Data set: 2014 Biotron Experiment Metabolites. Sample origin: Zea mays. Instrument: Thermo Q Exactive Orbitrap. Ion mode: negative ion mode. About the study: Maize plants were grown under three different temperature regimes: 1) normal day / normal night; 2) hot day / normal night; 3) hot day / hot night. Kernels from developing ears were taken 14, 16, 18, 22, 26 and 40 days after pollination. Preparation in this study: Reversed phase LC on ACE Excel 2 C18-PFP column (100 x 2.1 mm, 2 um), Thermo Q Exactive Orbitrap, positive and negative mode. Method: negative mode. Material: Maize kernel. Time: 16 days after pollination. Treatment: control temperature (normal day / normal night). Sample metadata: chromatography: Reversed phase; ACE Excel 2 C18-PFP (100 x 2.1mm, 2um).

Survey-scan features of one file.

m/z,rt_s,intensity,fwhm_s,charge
313.2377,877,1.4e5,8,1
860.6428,877,1.2e5,78,-
257.2118,877,6.2e4,5,-
833.6014,878,5.0e4,5,-
271.2286,878,2.8e4,8,-
269.2123,878,1.1e5,7,1
480.3112,879,5.2e4,6,1
283.1913,880,2.2e4,5,-
861.6486,881,6.5e4,78,-
583.2268,881,3.1e4,22,-
515.2408,881,1.1e5,25,-
255.1963,881,3.3e4,7,-
91.0930,881,2.8e4,8,-
253.1267,882,2.4e5,8,1
112.9983,882,2.3e5,14,-
448.2541,882,2.3e5,25,1
197.9633,882,3.8e4,109,-
431.2034,883,3.4e4,6,-
281.2124,883,3.3e4,6,-
363.2144,884,9.5e4,6,1
341.2324,884,4.0e4,8,-
445.2983,884,1.1e5,16,1
277.1445,884,4.8e4,8,-
146.9661,884,3.6e4,80,-
516.2407,884,3.5e4,18,-
902.5126,885,7.9e4,61,-
369.2197,885,6.8e4,30,-
120.9965,885,2.5e4,14,-
801.5468,888,4.5e4,122,-
795.5189,888,3.0e4,35,-
308.2236,888,4.9e4,5,1
969.4937,888,4.4e4,62,-
351.2200,889,2.0e5,5,1
487.1943,889,2.5e4,13,-
234.1501,890,3.1e4,5,-
473.0327,891,3.3e4,5,-
837.5445,891,2.5e4,21,-
894.5526,892,1.1e5,72,-
970.4947,892,2.4e4,47,-
475.0298,892,2.4e4,12,-
92.0066,892,1.7e5,13,-
793.5124,892,1.6e5,46,-
894.5422,892,1.1e5,13,-
431.2035,892,2.3e4,6,-
768.5310,893,1.5e5,51,-
644.9574,893,7.7e4,23,1
264.0728,893,2.4e4,77,-
333.2191,894,6.4e4,14,1
769.5446,894,4.4e4,31,-
767.5310,895,3.2e5,52,-
269.2123,895,1.9e5,6,1
901.5104,895,1.5e5,62,-
337.1998,895,4.6e4,5,1
828.5666,896,1.3e5,175,-
804.5784,896,7.7e4,54,-
895.5532,896,6.2e4,92,-
395.2455,897,1.2e5,6,1
479.0806,897,9.7e4,7,1
239.0591,897,9.3e4,7,1
345.1860,897,6.2e4,5,1
794.5195,899,6.9e4,49,-
389.1976,899,3.3e4,7,-
860.5349,899,2.6e4,35,-
439.2728,902,6.3e4,5,1
898.5774,902,2.6e4,31,-
782.4987,902,4.6e4,37,-
281.2128,902,2.7e4,8,-
483.3015,903,2.6e4,5,-
92.0066,904,1.6e5,25,-
859.5301,904,5.0e4,49,-
249.1500,905,2.4e5,5,1
350.2688,905,3.9e4,5,-
367.2863,905,2.8e4,4,-
829.5745,905,2.9e4,75,-
714.5083,907,2.6e5,44,-
568.3609,908,1.5e5,8,1
800.5471,908,9.3e4,122,-
181.0719,908,2.7e5,431,-
740.5228,908,1.1e5,57,-
607.4208,908,8.3e4,17,-
959.5906,908,4.4e4,16,1
112.9748,908,3.3e4,5,-
715.5147,909,1.2e5,40,1
122.9755,909,2.3e4,186,-
783.4980,910,2.3e4,30,-
608.4232,911,3.1e4,16,1
820.5315,911,2.9e4,21,-
311.2227,912,5.9e4,8,1
271.2283,912,2.5e5,6,1
339.2169,912,4.0e4,5,-
819.5265,913,5.2e4,42,-
741.5275,914,4.9e4,49,1
269.2123,915,3.2e5,6,1
387.1139,915,1.6e5,412,1
337.2002,915,6.7e4,6,-
363.2142,915,5.3e4,7,1
112.8624,915,2.4e4,22,-
296.2312,915,8.7e4,6,-
596.4880,915,2.3e4,24,1
326.1869,916,4.5e4,7,-
399.2753,916,3.1e4,5,-
389.2466,917,2.3e4,5,-
341.1076,918,4.9e4,196,-
952.5810,921,5.1e4,29,-
365.2343,921,4.2e4,9,-
611.1592,921,2.3e4,6,1
915.6087,921,3.3e4,11,-
965.6256,923,4.7e4,29,-
953.5845,923,4.5e4,29,-
87.0084,924,1.4e5,19,-
113.1101,925,4.7e4,8,-
297.2425,926,1.2e5,10,1
768.5431,927,3.1e4,6,-
509.0083,927,2.8e4,5,-
511.0080,927,2.6e4,6,-
409.2621,928,2.2e4,5,-
92.0066,929,1.4e5,13,-
861.5526,929,2.3e4,5,-
951.5777,930,9.4e4,32,-
768.5348,930,3.2e4,7,-
363.2143,931,6.6e4,8,1
915.5975,931,3.2e4,22,-
356.1869,933,1.2e5,6,1
239.0587,933,2.6e4,9,-
786.6049,934,2.3e4,9,-
694.9554,935,6.3e4,26,1
751.0706,936,1.3e5,9,1
387.1533,938,5.0e4,6,-
426.9220,942,3.5e4,100,-
832.6095,942,2.9e5,95,1
900.5984,942,4.4e4,31,-
977.5999,942,3.1e4,24,-
861.5414,942,2.8e4,5,-
92.0066,943,1.5e5,14,-
113.0165,943,4.5e4,5,-
309.1448,945,3.8e4,17,-
894.5541,945,8.6e4,5,-
326.2342,948,3.7e4,7,1
901.5990,948,2.3e4,32,-
860.5373,949,2.5e4,22,-
239.0590,951,1.1e5,7,1
313.0791,951,5.9e4,7,1
836.5316,952,2.2e5,29,-
877.5064,952,5.1e4,78,-
925.5085,952,4.4e4,23,-
581.1414,952,2.4e4,6,1
841.5101,952,9.2e4,15,1
758.5454,953,1.6e5,11,1
423.2513,953,2.7e4,28,-
271.2282,955,4.6e4,29,-
878.5060,955,2.3e4,80,-
113.1100,955,5.1e4,7,-
926.5106,955,2.3e4,20,-
811.5308,956,5.0e4,92,-
429.3032,956,2.9e4,22,-
859.5301,957,7.1e4,27,-
112.8592,958,3.7e4,8,-
908.5617,958,3.1e4,5,1
836.5322,958,2.2e5,55,-
92.0066,958,1.4e5,12,-
356.1876,961,1.8e5,6,1
894.5429,961,9.9e4,15,-
823.5570,961,6.1e4,25,-
986.6089,961,5.1e4,12,-
860.6291,962,3.0e4,21,-
973.5731,964,3.8e4,13,1
112.8595,965,3.7e4,6,-
87.0084,966,1.5e5,33,-
815.5012,966,3.2e4,20,-
457.1841,968,2.8e4,11,1
92.0066,968,1.4e5,13,-
834.6068,968,2.6e4,8,-
349.2425,971,2.5e4,9,-
837.5431,972,9.1e4,81,1
849.5090,972,2.4e4,17,-
899.4862,972,6.5e4,26,1
903.5167,973,6.8e4,72,1
112.9532,973,4.6e4,24,-
140.9861,974,2.1e5,268,-
253.2167,975,3.1e4,5,-
829.5711,976,3.1e4,79,-
681.2942,977,1.7e5,6,1
446.3756,977,4.1e4,21,-
743.4850,977,3.7e4,152,1
833.5215,978,3.1e5,27,-
87.0084,978,1.3e5,12,-
800.5898,978,9.5e4,19,-
861.6493,978,2.3e4,26,-
901.4963,978,4.0e4,15,-
834.6067,980,3.2e4,13,-
562.8995,981,2.2e4,77,-
533.1800,982,2.2e5,9,1
279.2328,985,2.2e5,6,1
520.9113,985,6.4e4,121,-
483.1953,985,2.6e4,4,-
347.2206,985,6.6e4,7,1
415.2075,985,5.6e4,5,1
744.9487,985,3.3e4,10,-
325.2392,985,2.5e4,5,-
112.9547,986,4.6e4,12,-
